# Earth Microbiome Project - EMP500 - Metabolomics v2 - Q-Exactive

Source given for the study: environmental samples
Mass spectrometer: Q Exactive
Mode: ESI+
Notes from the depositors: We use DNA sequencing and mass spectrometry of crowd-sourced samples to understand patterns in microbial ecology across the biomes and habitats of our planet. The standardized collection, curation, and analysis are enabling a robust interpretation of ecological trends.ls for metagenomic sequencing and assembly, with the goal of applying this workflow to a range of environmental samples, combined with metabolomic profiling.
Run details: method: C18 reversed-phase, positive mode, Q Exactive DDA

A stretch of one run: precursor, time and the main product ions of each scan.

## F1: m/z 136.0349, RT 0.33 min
122.0191=1000;113.0188=367;136.0347=306;99.0032=170;97.0076=122;104.0085=32;53.9394=31;126.9552=23

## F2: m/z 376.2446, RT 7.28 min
376.2448=1000;86.0600=214;159.1167=145;316.2264=82;117.0700=73;52.0389=56

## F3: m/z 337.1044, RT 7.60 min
64.9777=1000;337.1047=472;200.9509=129;84.9543=50

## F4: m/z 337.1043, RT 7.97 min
64.9777=1000;337.1045=551;200.9515=138;157.9043=61;91.8641=60;272.8510=56;144.8509=48;62.8941=45

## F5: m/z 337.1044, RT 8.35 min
64.9777=1000;337.1039=416;200.9517=153;288.7855=58;110.8671=49;137.1258=47;84.8995=46

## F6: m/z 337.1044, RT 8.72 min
64.9777=1000;337.1040=346;200.9515=149;64.9056=34;56.9676=34

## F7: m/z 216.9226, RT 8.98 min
80.9479=1000;90.9767=321;204.0173=48

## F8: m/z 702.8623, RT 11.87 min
226.9514=1000;158.9638=604;90.9766=522;362.9258=167;374.1878=40;138.0922=36;99.0150=32;129.1595=32

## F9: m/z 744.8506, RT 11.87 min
200.9521=1000;64.9778=528;336.9266=314;404.9136=60;271.0645=50;76.9841=48;468.4166=48;341.1415=47;161.9417=44;61.0628=36;85.0093=35

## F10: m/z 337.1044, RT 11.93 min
64.9777=1000;337.1045=613;200.9517=250;218.8677=116;118.1133=73;104.0943=71;96.9819=63

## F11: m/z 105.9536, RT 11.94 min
97.0075=1000;64.9276=784;78.9971=145;99.0032=111;60.9868=55

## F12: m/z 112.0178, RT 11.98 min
70.9420=1000;89.0019=816;88.9523=679;98.0072=359;106.9628=183;88.0042=46

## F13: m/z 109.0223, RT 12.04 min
86.0064=1000;67.9352=681;77.0012=139;95.0116=83;72.9374=48;90.9476=43;85.9455=43;88.9523=36;103.9558=31;70.9420=30;74.9978=24;68.9430=24

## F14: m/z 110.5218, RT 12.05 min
87.0040=1000;77.9988=198;88.0041=168;97.0094=62;96.0092=57;90.9476=46;72.9373=37;108.9581=24

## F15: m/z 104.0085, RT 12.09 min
97.0076=1000;62.9294=718;78.9972=154;99.0033=82;60.9869=48;60.9581=33;58.0655=23

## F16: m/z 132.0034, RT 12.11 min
72.9373=1000;90.9476=778;113.9636=673;88.0042=343;108.9582=237;122.0191=223;89.0019=154;97.0094=150;62.9294=141;121.9659=129;99.0032=126;90.9032=99;98.0071=73;115.9637=64;73.0287=34;117.9593=20

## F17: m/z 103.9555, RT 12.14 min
97.0076=1000;62.9294=380;78.9971=128;99.0032=76;60.9869=44
